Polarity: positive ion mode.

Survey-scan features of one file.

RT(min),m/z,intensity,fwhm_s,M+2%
0.98,432.239,1.9e5,3,2
0.98,132.102,1.4e5,5,-
0.98,301.143,1.2e5,3,-
0.98,216.056,1.1e5,4,-
0.98,347.149,6.8e4,3,3
0.98,319.155,6.0e4,3,-
0.99,86.098,7.2e4,5,-
1.02,214.920,1.0e6,1,-
1.02,84.960,9.6e5,1,-
1.02,298.045,1.0e5,2,-
1.47,137.047,2.9e5,6,-
1.47,291.073,2.4e5,6,-
1.47,152.058,6.3e4,5,-
1.48,307.045,8.5e4,8,-
1.52,214.920,9.9e5,1,-
1.52,84.960,8.9e5,1,-
1.52,186.925,2.1e5,1,-
1.52,344.881,1.8e5,2,-
1.52,298.046,1.0e5,2,-
1.52,238.887,1.0e5,1,-
1.53,214.090,6.6e4,52,-
1.73,143.997,1.1e5,50,-
1.80,125.987,1.3e5,52,-
1.90,120.084,3.7e6,3,-
1.90,103.055,1.4e6,3,-
1.90,121.084,6.1e5,3,-
1.90,369.111,2.5e5,2,2
1.90,118.066,1.9e5,3,-
1.90,95.051,1.6e5,3,-
1.90,572.138,1.0e5,2,-
1.90,102.046,9.9e4,3,-
1.90,250.038,9.8e4,3,-
1.90,534.192,6.6e4,2,4
1.90,120.336,9.5e4,3,-
1.90,91.054,6.7e4,3,-
1.92,166.086,6.0e5,4,1
1.94,320.096,4.6e5,2,1
1.94,617.203,1.3e5,2,-
1.94,336.072,6.9e4,2,-
1.97,488.235,2.2e5,2,2
1.97,342.165,7.2e4,2,2
1.98,305.085,1.3e5,2,-
1.98,310.129,6.7e4,3,2
1.99,166.077,1.2e5,2,-
2.02,214.920,1.0e6,1,-
2.02,84.960,8.5e5,1,-
2.07,143.996,7.4e4,23,-
2.10,172.073,6.1e5,2,-
2.10,128.046,1.3e5,2,-
2.11,217.104,1.4e5,2,-
2.11,220.117,9.3e4,2,-
2.13,230.141,8.0e4,2,-
2.13,334.112,2.0e5,2,-
2.13,180.087,7.9e4,2,-
2.15,247.128,8.0e4,2,-
2.22,232.154,7.3e4,2,-
2.30,261.130,9.5e4,2,-
2.33,188.073,4.1e6,3,1
2.33,146.060,1.4e6,2,-
2.33,144.081,8.4e5,2,-
2.33,118.066,7.4e5,2,-
2.33,170.060,2.8e5,2,-
2.33,143.074,1.8e5,2,-
2.33,205.097,1.7e5,3,-
2.33,159.092,1.6e5,2,-
2.33,117.059,1.5e5,2,-
2.33,188.320,1.4e5,2,-
2.33,132.081,1.3e5,2,-
2.33,115.055,1.3e5,2,-
2.33,447.132,9.1e4,2,-
2.33,142.065,8.6e4,2,-
2.33,227.078,7.6e4,2,-
2.42,261.147,2.3e5,1,-
2.44,305.158,5.9e4,2,-
2.45,155.155,9.1e4,2,-
2.45,143.996,5.9e4,69,-
2.52,214.920,9.7e5,1,-
2.52,84.960,8.6e5,1,-
2.53,510.585,6.5e4,2,-
2.54,295.130,7.7e4,2,-
2.61,316.212,2.7e5,2,1
2.69,543.617,5.9e4,2,-
2.82,578.307,9.4e4,2,-
2.87,523.932,8.5e4,2,-
2.88,393.204,1.6e5,2,-
2.89,393.452,1.3e5,2,-
3.02,214.920,1.0e6,1,-
3.02,84.960,8.3e5,1,-
3.07,258.215,9.0e4,2,-
3.17,182.191,2.1e6,2,1
3.33,185.114,1.3e5,2,-
3.52,214.920,9.0e5,1,-
3.52,84.960,7.6e5,1,-
3.52,186.925,1.7e5,1,-
3.54,171.151,7.7e5,2,-
3.54,218.212,8.1e4,2,-
3.54,193.131,6.1e4,2,-
3.62,233.080,1.4e5,2,-
3.68,125.987,1.6e5,100,-
4.01,214.920,9.4e5,1,-
4.01,84.960,8.3e5,1,-
4.03,559.945,8.0e4,1,-
4.03,558.956,7.2e4,2,-
4.03,694.187,6.9e4,2,-
4.03,559.750,6.2e4,2,-
4.03,567.760,6.0e4,3,-
4.03,568.751,1.0e5,2,-
4.03,705.196,8.2e4,3,-
4.03,706.435,7.4e4,2,-
4.03,568.955,7.3e4,2,-
4.03,568.552,7.1e4,3,-
4.03,567.961,6.0e4,2,-
4.04,716.197,7.6e4,3,-
4.04,577.559,1.2e5,2,-
4.04,576.567,9.2e4,2,-
4.04,577.358,8.8e4,2,-
4.04,577.759,8.8e4,2,-
4.04,578.554,7.7e4,1,-
4.04,717.439,7.4e4,2,-
4.04,576.770,6.7e4,2,-
4.04,576.366,5.9e4,2,-
4.05,586.364,1.5e5,2,-
4.05,585.373,1.3e5,2,-
4.05,586.162,1.1e5,2,-
4.05,586.568,1.1e5,1,-
4.05,727.206,9.1e4,2,-
4.05,585.577,9.1e4,2,-
4.05,585.172,8.2e4,2,-
4.05,728.445,8.1e4,2,-
4.05,587.155,6.7e4,2,-
4.05,587.560,6.2e4,2,-
4.05,728.195,5.9e4,2,-
4.05,726.955,5.9e4,2,-
4.05,595.172,1.8e5,2,-
4.05,594.175,1.5e5,2,-
4.05,595.373,1.3e5,2,-
4.05,738.214,9.5e4,2,-
4.05,739.450,8.4e4,2,-
4.05,737.959,6.0e4,2,-
4.06,594.972,1.3e5,3,-
4.06,596.163,1.2e5,2,-
4.06,594.375,9.4e4,2,-
4.06,593.977,9.1e4,2,-
4.06,596.363,8.6e4,2,-
4.06,595.962,7.5e4,2,-
4.06,595.572,6.0e4,2,-
4.06,739.202,6.0e4,2,-
4.06,603.971,2.1e5,2,-
4.06,602.986,1.7e5,2,-
4.06,604.173,1.6e5,2,-
4.06,603.771,1.5e5,2,-
4.06,612.978,1.4e5,2,-
4.06,603.187,1.4e5,2,-
4.06,604.968,1.3e5,2,-
4.06,594.964,1.1e5,3,-
4.06,602.784,1.0e5,2,-
4.06,604.766,9.7e4,2,-
4.06,749.218,9.5e4,2,-
4.06,750.461,9.0e4,2,-
4.06,604.373,7.4e4,2,-
4.06,750.204,6.5e4,2,-
4.06,748.972,6.1e4,2,-
4.07,612.784,2.1e5,2,-
4.07,611.791,1.6e5,2,-
4.07,611.993,1.4e5,3,-
4.07,760.225,1.1e5,2,-
4.07,611.589,1.0e5,2,-
4.07,761.465,1.0e5,2,-
4.07,613.574,8.9e4,2,-
4.07,613.179,7.4e4,2,-
4.07,612.188,6.6e4,2,-
4.07,759.976,6.3e4,2,-
4.07,761.217,6.3e4,2,-
4.07,621.585,2.1e5,2,-
4.07,612.778,2.0e5,3,-
4.07,612.581,1.6e5,2,-
4.07,620.792,1.3e5,2,-
4.07,771.232,1.1e5,2,-
4.07,621.986,8.8e4,2,-
4.07,620.995,8.3e4,2,-
4.07,772.220,6.3e4,2,-
4.08,620.595,1.8e5,2,-
4.08,621.384,1.5e5,2,-
4.08,621.784,1.5e5,2,-
4.08,629.603,1.3e5,2,-
4.08,622.578,1.2e5,2,-
4.08,620.394,1.1e5,2,-
4.08,772.471,9.8e4,2,-
4.08,622.378,8.5e4,2,-
4.08,770.983,6.3e4,2,-
4.08,783.226,6.1e4,2,-
4.08,630.389,2.1e5,2,-
4.08,630.588,1.7e5,2,-
4.08,629.399,1.6e5,2,-
4.08,630.188,1.6e5,2,-
4.08,631.384,1.2e5,2,-
4.08,629.197,1.0e5,2,-
4.08,782.239,1.0e5,2,-
4.08,783.477,9.6e4,2,-
4.08,631.584,9.3e4,2,-
